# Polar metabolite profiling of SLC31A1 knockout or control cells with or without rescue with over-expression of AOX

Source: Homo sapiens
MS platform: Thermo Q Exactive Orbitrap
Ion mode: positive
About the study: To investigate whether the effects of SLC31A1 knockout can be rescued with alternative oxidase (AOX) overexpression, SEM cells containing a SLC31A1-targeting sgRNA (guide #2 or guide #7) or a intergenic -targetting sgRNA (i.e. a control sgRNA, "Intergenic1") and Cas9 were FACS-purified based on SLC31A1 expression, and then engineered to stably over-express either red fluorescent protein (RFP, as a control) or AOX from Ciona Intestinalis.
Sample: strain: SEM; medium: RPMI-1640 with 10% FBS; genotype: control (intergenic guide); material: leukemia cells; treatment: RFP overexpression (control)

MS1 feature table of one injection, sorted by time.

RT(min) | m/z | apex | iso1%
9.96 | 295.112 | 1.2e5 | -
9.96 | 277.150 | 1.1e5 | -
9.96 | 352.123 | 1.0e5 | -
9.96 | 247.166 | 9.6e4 | -
9.96 | 255.064 | 9.6e4 | -
9.96 | 155.045 | 9.4e4 | -
9.96 | 260.053 | 9.1e4 | -
9.96 | 126.055 | 9.0e4 | -
9.96 | 351.091 | 8.9e4 | -
9.96 | 422.128 | 8.2e4 | -
9.96 | 166.129 | 7.8e4 | -
9.96 | 262.092 | 7.5e4 | -
9.96 | 141.066 | 7.4e4 | -
9.96 | 154.050 | 7.2e4 | -
9.96 | 274.103 | 6.6e4 | -
9.96 | 139.050 | 6.4e4 | -
9.96 | 202.180 | 6.4e4 | -
9.96 | 142.050 | 6.2e4 | -
9.96 | 217.082 | 6.2e4 | -
9.96 | 146.045 | 5.9e4 | -
9.96 | 234.061 | 5.9e4 | -
9.96 | 229.082 | 5.6e4 | -
9.96 | 166.097 | 5.2e4 | -
9.96 | 177.066 | 4.8e4 | -
9.96 | 177.160 | 4.5e4 | -
9.98 | 322.076 | 3.7e5 | -
9.98 | 215.055 | 3.0e5 | -
9.98 | 325.075 | 2.8e5 | -
9.98 | 630.067 | 2.4e5 | 21
9.98 | 506.013 | 1.9e5 | -
9.98 | 615.150 | 1.7e5 | -
9.98 | 247.093 | 1.6e5 | -
9.98 | 396.112 | 1.3e5 | -
9.98 | 276.118 | 1.2e5 | -
9.98 | 371.059 | 7.8e4 | -
9.98 | 233.077 | 7.5e4 | -
9.98 | 110.060 | 6.9e4 | -
9.98 | 416.139 | 4.5e4 | -
10.01 | 324.092 | 3.1e5 | -
10.01 | 392.118 | 1.6e5 | -
10.01 | 490.139 | 1.0e5 | -
10.01 | 197.045 | 7.0e4 | -
10.01 | 324.058 | 6.5e4 | -
10.01 | 184.053 | 6.5e4 | -
10.01 | 190.200 | 5.5e4 | -
10.01 | 721.502 | 4.8e4 | -
10.03 | 129.018 | 2.4e5 | -
10.03 | 757.081 | 2.1e5 | -
10.03 | 658.024 | 1.5e5 | 40
10.03 | 414.076 | 1.3e5 | -
10.03 | 307.076 | 1.3e5 | -
10.03 | 195.077 | 7.5e4 | -
10.03 | 149.071 | 6.8e4 | -
10.03 | 449.103 | 5.0e4 | -
10.03 | 286.055 | 4.9e4 | -
10.03 | 229.199 | 4.1e4 | -
10.06 | 481.099 | 8.4e4 | -
10.06 | 354.102 | 6.6e4 | -
10.06 | 209.077 | 6.4e4 | -
10.06 | 188.055 | 6.1e4 | -
10.06 | 393.290 | 5.5e4 | -
10.06 | 313.052 | 5.5e4 | -
10.08 | 231.011 | 2.9e5 | -
10.08 | 365.105 | 2.0e5 | -
10.08 | 244.045 | 1.2e5 | -
10.08 | 447.073 | 1.1e5 | -
10.08 | 366.071 | 7.6e4 | -
10.08 | 171.186 | 4.2e4 | -
10.11 | 226.056 | 1.5e5 | -
10.11 | 164.055 | 1.1e5 | -
10.11 | 206.066 | 9.7e4 | -
10.11 | 461.015 | 6.3e4 | -
10.11 | 425.092 | 5.9e4 | -
10.11 | 241.031 | 4.7e4 | -
10.11 | 455.121 | 4.1e4 | -
10.11 | 320.097 | 3.4e4 | -
10.13 | 248.076 | 3.9e5 | -
10.13 | 249.045 | 2.6e5 | -
10.13 | 88.112 | 1.3e5 | -
10.13 | 439.019 | 1.2e5 | -
10.13 | 235.092 | 9.4e4 | -
10.13 | 595.112 | 8.3e4 | -
10.13 | 388.144 | 7.4e4 | -
10.13 | 349.134 | 5.2e4 | -
10.13 | 374.107 | 5.1e4 | -
10.13 | 241.155 | 3.7e4 | -
10.16 | 444.134 | 2.3e5 | 18
10.16 | 173.201 | 2.1e5 | -
10.16 | 246.061 | 1.4e5 | -
10.16 | 349.053 | 8.9e4 | -
10.16 | 318.081 | 8.3e4 | -
10.16 | 203.103 | 5.5e4 | -
10.16 | 297.060 | 4.6e4 | -
10.16 | 195.088 | 4.5e4 | -
10.16 | 132.121 | 4.1e4 | -
10.18 | 266.087 | 2.6e5 | -
10.18 | 204.050 | 1.6e5 | -
10.18 | 166.065 | 1.1e5 | -
10.18 | 381.042 | 1.1e5 | -
10.18 | 209.003 | 9.4e4 | -
10.18 | 248.124 | 9.2e4 | -
10.18 | 277.139 | 8.8e4 | -
10.18 | 262.103 | 8.3e4 | -
10.18 | 529.082 | 7.2e4 | -
10.18 | 405.100 | 5.9e4 | -
10.18 | 137.046 | 4.6e4 | -
10.18 | 252.993 | 4.0e4 | -
10.18 | 149.060 | 3.8e4 | -
10.18 | 84.064 | 3.7e4 | -
10.21 | 363.053 | 2.2e5 | -
10.21 | 358.097 | 2.2e5 | -
10.21 | 264.071 | 2.0e5 | -
10.21 | 332.060 | 9.2e4 | -
10.21 | 390.063 | 6.5e4 | -
10.21 | 315.070 | 5.6e4 | -
10.21 | 250.056 | 5.1e4 | -
10.21 | 114.055 | 3.9e4 | -
10.21 | 281.098 | 3.7e4 | -
10.23 | 335.097 | 1.1e5 | -
10.23 | 353.107 | 1.1e5 | -
10.23 | 421.096 | 5.7e4 | -
10.23 | 132.102 | 4.6e4 | -
10.23 | 190.200 | 4.2e4 | -
10.26 | 221.077 | 2.2e5 | -
10.26 | 401.070 | 1.5e5 | -
10.26 | 280.136 | 8.8e4 | -
10.26 | 461.358 | 6.9e4 | -
10.26 | 574.159 | 6.7e4 | -
10.26 | 418.097 | 6.6e4 | -
10.26 | 421.108 | 4.1e4 | -
10.26 | 158.045 | 3.4e4 | -
10.28 | 314.108 | 2.7e5 | -
10.28 | 390.102 | 1.1e5 | -
10.28 | 140.126 | 8.1e4 | -
10.28 | 488.003 | 5.4e4 | -
10.28 | 402.123 | 4.9e4 | -
10.28 | 203.066 | 4.8e4 | -
10.28 | 317.086 | 4.3e4 | -
10.28 | 140.034 | 3.6e4 | -
10.28 | 228.232 | 3.5e4 | -
10.28 | 475.093 | 3.3e4 | -
10.31 | 391.086 | 3.8e5 | 17
10.31 | 433.094 | 1.9e5 | -
10.31 | 236.076 | 9.6e4 | -
10.31 | 482.114 | 7.8e4 | -
10.31 | 142.026 | 3.9e4 | -
10.31 | 152.071 | 3.5e4 | -
10.31 | 465.085 | 3.0e4 | -
10.33 | 172.024 | 5.8e4 | -
10.33 | 544.151 | 3.8e4 | -
10.33 | 267.091 | 3.6e4 | -
10.36 | 346.040 | 7.1e4 | -
10.36 | 284.098 | 5.8e4 | -
10.36 | 454.154 | 4.1e4 | -
10.38 | 248.087 | 7.9e4 | -
10.38 | 868.131 | 7.4e4 | -
10.38 | 112.050 | 7.2e4 | -
10.38 | 482.150 | 3.8e4 | -
10.38 | 507.101 | 3.4e4 | -
10.41 | 322.112 | 6.0e4 | -
10.41 | 360.054 | 5.9e4 | -
10.41 | 357.055 | 5.3e4 | -
10.41 | 340.122 | 4.5e4 | -
10.41 | 485.053 | 4.4e4 | -
10.41 | 444.378 | 3.9e4 | -
10.41 | 203.007 | 3.5e4 | -
10.43 | 369.053 | 2.6e5 | -
10.43 | 259.045 | 1.6e5 | -
10.43 | 484.129 | 1.3e5 | -
10.43 | 389.069 | 9.6e4 | -
10.43 | 378.102 | 8.0e4 | -
10.43 | 304.102 | 5.6e4 | -
10.43 | 385.087 | 5.1e4 | -
10.43 | 245.027 | 4.7e4 | -
10.43 | 281.026 | 4.3e4 | -
10.43 | 298.055 | 3.9e4 | -
10.43 | 125.038 | 2.9e4 | -
10.43 | 524.126 | 2.7e4 | -
10.46 | 408.112 | 2.0e5 | 15
10.46 | 317.047 | 1.3e5 | -
10.46 | 489.084 | 1.1e5 | -
10.46 | 405.112 | 6.7e4 | -
10.46 | 354.102 | 5.5e4 | -
10.46 | 453.086 | 4.9e4 | -
10.46 | 290.146 | 4.9e4 | -
10.46 | 314.087 | 4.0e4 | -
10.46 | 285.093 | 3.6e4 | -
10.46 | 494.112 | 3.6e4 | -
10.46 | 172.116 | 3.3e4 | -
10.49 | 223.075 | 3.3e5 | -
10.49 | 339.102 | 1.9e5 | -
10.49 | 345.042 | 1.8e5 | -
10.49 | 319.076 | 1.2e5 | -
10.49 | 273.072 | 7.9e4 | -
10.49 | 618.146 | 5.9e4 | -
10.49 | 505.119 | 4.7e4 | -
10.51 | 184.049 | 2.0e5 | -
10.51 | 440.102 | 8.8e4 | -
10.51 | 285.071 | 7.6e4 | -
10.51 | 245.077 | 4.8e4 | -
